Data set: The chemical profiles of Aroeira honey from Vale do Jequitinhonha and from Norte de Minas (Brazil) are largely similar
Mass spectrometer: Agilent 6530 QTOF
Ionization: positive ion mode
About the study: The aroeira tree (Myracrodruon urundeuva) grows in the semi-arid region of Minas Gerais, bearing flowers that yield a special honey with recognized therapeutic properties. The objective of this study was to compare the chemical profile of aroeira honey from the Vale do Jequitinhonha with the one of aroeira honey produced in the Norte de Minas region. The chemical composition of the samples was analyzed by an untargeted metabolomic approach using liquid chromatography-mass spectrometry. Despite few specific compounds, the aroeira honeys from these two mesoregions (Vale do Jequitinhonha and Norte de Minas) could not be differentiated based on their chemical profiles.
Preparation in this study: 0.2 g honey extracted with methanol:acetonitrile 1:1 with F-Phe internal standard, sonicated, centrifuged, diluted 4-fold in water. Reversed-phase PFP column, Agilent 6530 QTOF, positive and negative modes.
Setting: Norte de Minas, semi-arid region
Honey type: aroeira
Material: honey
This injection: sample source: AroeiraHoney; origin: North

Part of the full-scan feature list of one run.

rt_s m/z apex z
610 309.160 3.2e3 1
610 455.181 2.4e3 1
610 180.102 1.7e3 -
610 227.111 2.5e3 -
610 162.092 1.5e3 -
610 209.112 1.4e3 -
610 273.094 1.2e3 -
610 211.028 1.2e3 -
611 200.108 1.3e3 -
611 121.101 1.3e3 -
611 517.224 1.2e3 -
611 353.151 1.0e3 -
611 211.088 9.3e2 -
611 134.061 1.7e3 -
611 335.095 1.7e3 -
611 348.100 1.4e3 -
611 137.060 1.1e3 -
611 143.061 9.8e2 -
612 495.244 1.6e3 -
612 303.145 1.3e3 -
612 144.080 9.6e2 -
612 301.193 1.2e3 -
612 341.269 1.0e3 -
612 213.070 9.6e2 -
612 365.115 9.3e2 -
612 308.110 9.0e2 -
613 420.157 2.2e3 -
613 201.124 1.4e3 -
613 365.106 1.1e3 -
613 138.103 1.1e3 -
613 181.084 1.0e3 -
613 243.942 1.0e3 -
613 209.155 9.3e2 -
613 305.154 1.1e3 -
613 110.072 9.8e2 -
614 351.097 2.5e3 -
614 311.138 9.2e2 -
614 261.127 2.1e3 -
614 273.100 1.4e3 -
614 126.966 1.2e3 -
615 146.061 1.3e3 -
615 160.076 1.3e3 -
615 297.096 9.9e2 -
616 135.045 3.2e3 -
616 382.148 1.5e3 -
616 166.961 1.0e3 -
616 509.222 9.8e2 -
616 159.067 2.7e3 -
616 135.118 1.4e3 -
616 234.149 1.4e3 -
617 333.152 2.3e3 -
617 441.799 1.2e3 -
617 149.096 3.6e3 -
617 165.128 2.4e3 -
617 119.086 2.2e3 -
617 189.128 1.9e3 -
617 439.188 1.9e3 -
617 123.117 1.6e3 -
617 351.140 1.3e3 -
617 167.106 1.2e3 -
617 369.149 1.1e3 -
618 147.117 1.8e3 -
618 121.098 1.7e3 -
618 109.066 1.3e3 -
618 161.131 1.2e3 -
618 356.176 2.1e3 -
618 335.097 1.8e3 -
618 477.821 1.0e3 -
618 204.889 9.4e2 -
618 134.099 9.2e2 -
619 356.110 2.1e3 -
619 367.069 1.6e3 -
619 416.250 1.3e3 -
619 289.125 1.4e3 -
619 122.126 1.2e3 -
619 313.180 9.7e2 -
619 245.074 9.5e2 -
620 347.123 2.2e3 -
620 186.150 1.5e3 -
620 288.121 1.5e3 -
620 139.076 1.1e3 -
620 347.165 1.1e3 -
620 367.129 2.5e3 1
620 141.958 1.4e3 -
621 116.932 1.5e3 -
621 207.034 1.6e3 -
621 373.233 1.1e3 -
622 283.108 2.6e3 1
622 130.067 1.2e3 -
622 104.108 1.2e3 -
622 273.187 1.1e3 -
622 435.183 1.1e3 -
622 137.098 1.1e3 -
622 241.108 1.0e3 -
623 446.798 1.3e3 -
623 325.268 9.4e2 -
623 110.071 1.3e3 -
623 273.121 9.1e2 -
624 120.081 3.0e3 -
624 123.081 2.8e3 -
624 165.128 1.4e3 -
624 144.082 1.3e3 -
624 111.089 1.0e3 -
624 313.175 9.4e2 -
624 189.127 2.4e3 -
624 164.930 1.2e3 -
624 161.133 1.2e3 -
624 352.097 9.3e2 -
625 207.101 1.4e3 -
625 227.113 1.1e3 -
625 363.110 1.0e3 -
625 121.101 1.8e3 -
625 197.071 1.7e3 -
625 356.108 1.0e3 -
625 305.154 1.0e3 -
626 520.332 2.1e3 1
626 351.169 1.7e3 -
626 503.305 1.2e3 -
626 252.156 9.5e2 -
626 299.165 9.4e2 -
626 165.091 9.0e2 -
626 371.154 1.7e3 -
626 407.224 1.3e3 -
626 211.006 1.2e3 -
626 293.100 1.2e3 -
627 315.158 1.9e3 -
627 149.058 1.6e3 -
627 229.016 1.5e3 -
627 235.025 1.2e3 -
627 343.174 1.4e3 -
627 273.100 1.4e3 -
627 273.183 1.2e3 -
627 328.146 9.0e2 -
628 195.033 2.8e3 -
628 123.117 2.5e3 -
628 287.111 2.3e3 -
628 219.061 1.7e3 -
628 312.167 1.7e3 -
628 127.074 1.1e3 -
628 308.090 9.6e2 -
628 200.060 2.3e3 -
628 393.109 1.3e3 -
628 385.149 1.2e3 -
628 162.111 1.2e3 -
628 293.127 9.3e2 -
629 138.090 1.8e3 -
629 365.107 1.6e3 -
629 373.148 1.0e3 -
629 291.114 9.5e2 -
629 124.991 1.7e3 -
629 150.121 1.2e3 -
630 539.269 1.3e3 -
630 181.074 1.1e3 -
630 128.144 9.6e2 -
630 349.183 1.2e3 -
630 184.082 9.7e2 -
630 377.217 9.4e2 -
630 429.245 9.1e2 -
631 150.126 1.5e3 -
631 374.197 1.5e3 -
631 209.154 1.4e3 -
631 249.147 1.2e3 -
631 449.177 1.9e3 1
631 392.288 1.1e3 -
631 144.103 9.8e2 -
631 149.114 9.8e2 -
632 128.949 1.5e3 -
632 355.130 1.5e3 -
632 122.132 1.1e3 -
632 318.162 1.1e3 -
632 179.071 9.8e2 -
632 234.149 1.5e3 -
632 137.058 1.0e3 -
632 155.072 1.0e3 -
632 241.138 9.2e2 -
633 311.104 2.3e3 -
633 201.124 1.2e3 -
633 139.006 1.1e3 -
633 233.137 1.0e3 -
633 199.064 2.1e3 -
633 317.116 1.4e3 -
633 311.141 1.3e3 -
633 429.239 1.2e3 -
634 111.044 1.5e3 -
634 179.066 1.0e3 -
634 477.202 2.3e3 1
634 217.106 2.1e3 -
634 109.076 1.8e3 -
635 173.081 2.9e3 -
635 315.154 2.3e3 -
635 167.035 1.4e3 -
635 388.130 1.3e3 -
635 339.135 2.6e3 -
635 303.172 1.4e3 -
635 265.024 1.2e3 -
635 369.150 9.6e2 -
636 348.089 9.3e2 -
636 163.120 9.1e2 -
636 347.123 2.7e3 1
636 367.066 1.8e3 1
